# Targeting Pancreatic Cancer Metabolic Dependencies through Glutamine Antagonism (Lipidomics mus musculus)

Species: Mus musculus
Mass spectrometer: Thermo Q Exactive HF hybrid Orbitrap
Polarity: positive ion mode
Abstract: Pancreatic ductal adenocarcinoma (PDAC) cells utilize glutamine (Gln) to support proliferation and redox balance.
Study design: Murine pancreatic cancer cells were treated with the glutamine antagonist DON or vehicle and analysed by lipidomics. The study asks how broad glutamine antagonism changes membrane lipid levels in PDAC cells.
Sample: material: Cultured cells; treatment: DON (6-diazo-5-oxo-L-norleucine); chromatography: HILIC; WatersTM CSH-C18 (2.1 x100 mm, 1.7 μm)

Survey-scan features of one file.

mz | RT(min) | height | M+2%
496.4210 | 2.45 | 1.7e4 | -
593.9061 | 2.45 | 1.5e4 | -
528.3664 | 2.45 | 1.3e4 | -
438.3427 | 2.45 | 1.3e4 | -
480.3450 | 2.47 | 4.1e4 | -
546.4005 | 2.47 | 1.5e4 | -
473.2649 | 2.49 | 2.3e4 | -
508.3401 | 2.49 | 1.4e4 | -
374.3417 | 2.51 | 9.3e4 | -
553.8944 | 2.51 | 2.2e4 | -
430.2856 | 2.51 | 2.0e4 | -
376.3573 | 2.54 | 5.2e4 | -
436.3899 | 2.54 | 2.2e4 | -
400.3186 | 2.54 | 1.7e4 | -
452.3942 | 2.54 | 1.5e4 | -
502.3739 | 2.54 | 1.4e4 | -
360.3258 | 2.56 | 9.0e4 | -
445.3211 | 2.56 | 2.1e4 | -
554.1761 | 2.58 | 4.8e4 | -
404.2534 | 2.60 | 2.9e4 | -
400.3419 | 2.60 | 2.6e4 | -
382.2715 | 2.62 | 1.2e5 | -
747.6873 | 2.62 | 6.5e4 | 14
399.2504 | 2.62 | 4.7e4 | -
973.8326 | 2.62 | 2.0e4 | -
377.2684 | 2.62 | 2.0e4 | -
426.2355 | 2.62 | 2.0e4 | -
795.6967 | 2.62 | 1.7e4 | -
941.8430 | 2.62 | 1.7e4 | -
751.6709 | 2.62 | 1.5e4 | -
725.6542 | 2.62 | 1.3e4 | -
823.6375 | 2.65 | 5.7e4 | 18
688.5209 | 2.67 | 1.3e4 | -
644.4946 | 2.69 | 1.6e4 | -
528.3373 | 2.71 | 6.9e4 | 7
554.9059 | 2.71 | 3.2e4 | -
468.3447 | 2.71 | 2.8e4 | -
407.2791 | 2.71 | 1.5e4 | -
518.3219 | 2.73 | 1.1e5 | -
376.3572 | 2.73 | 4.8e4 | -
583.3243 | 2.73 | 4.8e4 | -
601.3354 | 2.73 | 3.2e4 | -
600.4684 | 2.73 | 3.1e4 | -
426.3578 | 2.73 | 2.9e4 | -
623.3168 | 2.73 | 2.8e4 | -
429.2612 | 2.73 | 1.8e4 | -
603.2995 | 2.73 | 1.6e4 | -
645.2992 | 2.73 | 1.5e4 | -
526.3139 | 2.78 | 2.0e4 | -
556.4419 | 2.80 | 3.6e4 | -
526.4315 | 2.80 | 1.8e4 | -
783.0237 | 2.80 | 1.4e4 | -
358.3466 | 2.82 | 1.8e5 | 3
494.3605 | 2.82 | 2.9e4 | -
633.3849 | 2.82 | 1.4e4 | -
528.3933 | 2.84 | 9.2e4 | -
512.4159 | 2.84 | 5.5e4 | -
636.3592 | 2.84 | 2.9e4 | -
454.2925 | 2.84 | 2.6e4 | -
485.1126 | 2.84 | 1.9e4 | -
354.2428 | 2.84 | 1.6e4 | -
629.3154 | 2.84 | 1.3e4 | -
671.3299 | 2.84 | 1.3e4 | -
609.3401 | 2.84 | 1.3e4 | -
544.3375 | 2.87 | 9.6e4 | -
482.4050 | 2.87 | 2.4e4 | -
463.1304 | 2.87 | 1.9e4 | -
378.2485 | 2.87 | 1.7e4 | -
445.1202 | 2.87 | 1.6e4 | -
496.1876 | 2.87 | 1.3e4 | -
468.3896 | 2.91 | 6.4e4 | -
375.2504 | 2.91 | 3.6e4 | -
353.2662 | 2.91 | 2.4e4 | -
429.2613 | 2.91 | 1.3e4 | -
480.3372 | 2.93 | 5.4e4 | -
438.3791 | 2.93 | 3.1e4 | -
686.5055 | 2.93 | 1.3e4 | -
403.2843 | 2.95 | 4.1e4 | -
425.2663 | 2.98 | 1.3e5 | 5
424.3633 | 2.98 | 7.7e4 | -
502.2907 | 2.98 | 2.4e4 | -
441.2406 | 2.98 | 2.1e4 | -
407.3368 | 2.98 | 1.8e4 | -
487.3524 | 2.98 | 1.6e4 | -
377.3262 | 2.98 | 1.6e4 | -
446.2187 | 2.98 | 1.4e4 | -
420.3110 | 2.98 | 1.3e4 | -
480.3087 | 3.00 | 1.0e5 | 5
394.3529 | 3.00 | 1.9e4 | -
642.4794 | 3.00 | 1.5e4 | -
524.2726 | 3.00 | 1.4e4 | -
502.3270 | 3.02 | 2.9e4 | -
371.2481 | 3.04 | 5.5e4 | -
363.3102 | 3.04 | 5.4e4 | -
380.3370 | 3.04 | 2.9e4 | -
598.4529 | 3.04 | 2.5e4 | -
488.3160 | 3.04 | 1.9e4 | -
355.2821 | 3.06 | 1.8e4 | -
351.2506 | 3.08 | 9.5e4 | -
354.2428 | 3.08 | 1.9e4 | -
554.4262 | 3.08 | 1.6e4 | -
654.3324 | 3.11 | 9.6e4 | -
637.3057 | 3.11 | 5.7e4 | -
695.3588 | 3.11 | 2.7e4 | -
724.4105 | 3.11 | 1.5e4 | -
408.3622 | 3.13 | 8.6e4 | -
504.3424 | 3.15 | 1.6e5 | 5
379.2841 | 3.15 | 1.6e5 | -
506.3605 | 3.15 | 1.1e5 | -
417.2402 | 3.15 | 5.7e4 | -
589.3202 | 3.15 | 2.8e4 | -
492.2635 | 3.15 | 2.5e4 | -
586.3456 | 3.15 | 1.5e4 | -
361.2735 | 3.15 | 1.4e4 | -
448.3273 | 3.15 | 1.4e4 | -
528.3427 | 3.15 | 1.3e4 | -
409.2924 | 3.15 | 1.3e4 | -
376.3572 | 3.17 | 5.6e4 | -
510.3555 | 3.17 | 3.8e4 | -
428.2492 | 3.17 | 1.6e4 | -
486.2438 | 3.17 | 1.4e4 | -
460.2798 | 3.19 | 4.7e4 | -
387.2793 | 3.22 | 1.7e5 | -
425.2872 | 3.22 | 1.4e5 | 67
403.3053 | 3.22 | 1.2e5 | 47
491.2599 | 3.22 | 8.7e4 | -
371.2481 | 3.22 | 4.7e4 | -
482.2620 | 3.22 | 3.5e4 | -
490.4102 | 3.22 | 2.1e4 | -
359.2477 | 3.22 | 1.8e4 | -
512.2189 | 3.24 | 3.4e4 | -
446.3168 | 3.24 | 1.8e4 | -
530.3583 | 3.26 | 1.3e5 | 6
496.1877 | 3.26 | 2.0e4 | -
556.3973 | 3.28 | 5.8e4 | -
353.2475 | 3.28 | 2.2e4 | -
615.3360 | 3.28 | 1.5e4 | -
536.3713 | 3.28 | 1.3e4 | -
443.2559 | 3.28 | 1.3e4 | -
462.2955 | 3.30 | 9.9e4 | -
377.2658 | 3.30 | 8.1e4 | -
484.2775 | 3.30 | 6.3e4 | -
361.2344 | 3.30 | 1.9e4 | -
569.2550 | 3.30 | 1.6e4 | -
464.3135 | 3.32 | 7.5e4 | -
409.3497 | 3.32 | 3.8e4 | -
593.9423 | 3.32 | 2.0e4 | -
574.9112 | 3.32 | 2.0e4 | -
486.2955 | 3.32 | 1.8e4 | -
593.9061 | 3.32 | 1.7e4 | -
413.2661 | 3.32 | 1.6e4 | -
551.8958 | 3.32 | 1.3e4 | -
531.8897 | 3.32 | 1.3e4 | -
389.2660 | 3.35 | 3.1e4 | -
350.3028 | 3.35 | 1.5e4 | -
363.3101 | 3.37 | 8.2e4 | -
358.3678 | 3.37 | 1.4e4 | -
582.4126 | 3.39 | 1.8e4 | -
380.3368 | 3.39 | 1.2e4 | -
488.3107 | 3.43 | 1.2e5 | -
510.2931 | 3.43 | 6.6e4 | -
362.1802 | 3.48 | 1.7e5 | -
358.5569 | 3.48 | 1.7e5 | -
544.3682 | 3.48 | 1.3e5 | -
411.3076 | 3.48 | 1.2e5 | -
358.3455 | 3.48 | 1.2e5 | -
537.8784 | 3.50 | 1.7e5 | -
782.7120 | 3.50 | 1.4e5 | -
456.1919 | 3.59 | 5.0e4 | -
492.2635 | 3.59 | 2.3e4 | -
389.3257 | 3.59 | 2.1e4 | -
424.3632 | 3.59 | 1.9e4 | -
496.3759 | 3.61 | 4.6e4 | -
435.2126 | 3.61 | 2.0e4 | -
628.4994 | 3.61 | 1.9e4 | -
677.4577 | 3.63 | 4.1e4 | -
631.3310 | 3.63 | 3.0e4 | -
436.3549 | 3.63 | 1.6e4 | -
604.3120 | 3.63 | 1.5e4 | -
628.3568 | 3.63 | 1.4e4 | -
512.4158 | 3.63 | 1.2e4 | -
365.2661 | 3.65 | 1.8e4 | -
461.3584 | 3.68 | 5.3e4 | -
474.2496 | 3.68 | 3.0e4 | -
534.8860 | 3.68 | 1.6e4 | -
531.8895 | 3.68 | 1.4e4 | -
554.1761 | 3.70 | 5.6e4 | 24
584.4735 | 3.70 | 3.0e4 | -
383.2762 | 3.70 | 2.2e4 | -
503.3285 | 3.70 | 1.5e4 | -
372.1001 | 3.70 | 1.4e4 | -
595.2030 | 3.70 | 1.3e4 | -
550.3870 | 3.72 | 1.2e5 | 6
351.3088 | 3.72 | 9.2e4 | -
372.2872 | 3.72 | 5.5e4 | -
355.2824 | 3.72 | 2.3e4 | -
572.3700 | 3.72 | 1.7e4 | -
540.4474 | 3.74 | 3.6e4 | -
398.3055 | 3.76 | 1.4e5 | -
397.2926 | 3.76 | 1.1e5 | -
